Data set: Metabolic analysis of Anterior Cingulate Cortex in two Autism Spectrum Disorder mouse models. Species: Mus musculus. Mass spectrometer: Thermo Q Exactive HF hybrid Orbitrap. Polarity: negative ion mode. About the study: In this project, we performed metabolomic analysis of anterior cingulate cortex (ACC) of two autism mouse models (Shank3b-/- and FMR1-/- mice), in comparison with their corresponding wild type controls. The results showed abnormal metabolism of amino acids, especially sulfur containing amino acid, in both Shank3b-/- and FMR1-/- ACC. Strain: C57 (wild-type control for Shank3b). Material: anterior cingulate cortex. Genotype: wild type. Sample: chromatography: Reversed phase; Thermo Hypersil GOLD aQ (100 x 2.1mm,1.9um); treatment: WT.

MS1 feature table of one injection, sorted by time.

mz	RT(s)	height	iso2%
690.5100	908	1.2e5	-
634.3743	908	1.2e5	-
678.3999	908	1.1e5	-
820.6044	908	1.1e5	-
541.3430	909	2.2e5	-
868.6033	909	1.9e5	-
792.5804	909	1.8e5	-
674.3689	909	1.7e5	-
340.2323	910	5.3e5	-
115.8993	910	2.9e5	-
832.6100	910	1.5e5	-
578.3478	910	1.5e5	-
585.3684	910	1.2e5	-
546.3213	911	4.6e5	-
430.1587	911	3.3e5	-
316.7795	911	2.1e5	-
535.3527	911	1.4e5	-
562.3144	911	1.3e5	-
407.3541	912	7.4e5	-
698.4265	912	6.0e5	-
819.5968	912	3.0e5	-
374.2399	912	1.9e5	-
666.4010	912	1.6e5	-
199.8515	912	1.5e5	-
660.3900	912	1.4e5	-
349.2415	912	1.2e5	-
204.9428	913	7.3e5	-
431.1550	913	7.0e5	-
161.9361	913	5.5e5	-
217.8544	913	4.5e5	-
712.4433	913	4.3e5	-
203.9464	913	3.7e5	-
592.3633	913	2.9e5	-
443.0665	913	2.8e5	-
564.3323	913	2.6e5	-
418.2474	913	2.0e5	-
680.4165	913	2.0e5	-
760.4946	913	1.6e5	-
904.5572	913	1.5e5	-
444.0675	913	1.5e5	-
692.4157	913	1.4e5	-
620.3946	913	1.4e5	-
532.2584	913	1.3e5	-
422.2392	913	1.2e5	-
834.5845	913	1.2e5	-
218.8530	913	1.0e5	-
387.1479	914	8.1e5	-
488.2510	914	5.0e5	-
898.5108	914	3.5e5	29
489.2477	914	3.2e5	-
421.2396	914	2.3e5	-
420.2435	914	2.2e5	-
214.8599	914	1.9e5	-
386.1506	914	1.9e5	-
464.2506	914	1.6e5	-
463.2525	914	1.5e5	-
515.3533	914	1.5e5	-
119.9247	914	1.4e5	-
447.2362	914	1.3e5	-
465.2468	914	1.2e5	-
379.2285	914	1.2e5	-
896.4949	914	1.2e5	-
368.2634	915	2.5e5	-
844.6043	915	2.0e5	-
870.6251	915	2.0e5	-
465.3072	915	1.7e5	-
308.0411	915	1.2e5	-
157.0875	915	1.1e5	-
458.2598	915	1.1e5	-
776.4368	915	1.1e5	-
297.2806	915	1.1e5	-
444.2439	916	5.7e5	-
375.2363	916	3.2e5	-
487.2545	916	2.5e5	-
760.5294	916	2.0e5	-
590.3480	916	1.4e5	-
378.2323	916	1.2e5	-
445.2407	917	5.9e5	-
346.2475	917	3.1e5	-
585.4330	917	2.8e5	-
419.2443	917	2.4e5	-
373.2972	917	2.4e5	-
249.1865	917	1.9e5	-
389.2524	917	1.9e5	-
376.2359	917	1.9e5	-
671.4552	917	1.8e5	-
423.2617	917	1.6e5	-
459.2563	917	1.4e5	-
710.5584	917	1.3e5	-
401.1639	917	1.1e5	-
205.9430	917	1.0e5	-
258.9704	917	1.0e5	-
281.6107	917	4.1e5	-
636.3892	917	3.9e5	-
115.9230	917	3.7e5	-
506.3261	917	3.5e5	-
881.5191	917	2.0e5	-
287.2223	917	2.0e5	-
388.2558	917	1.8e5	-
149.0098	917	1.8e5	-
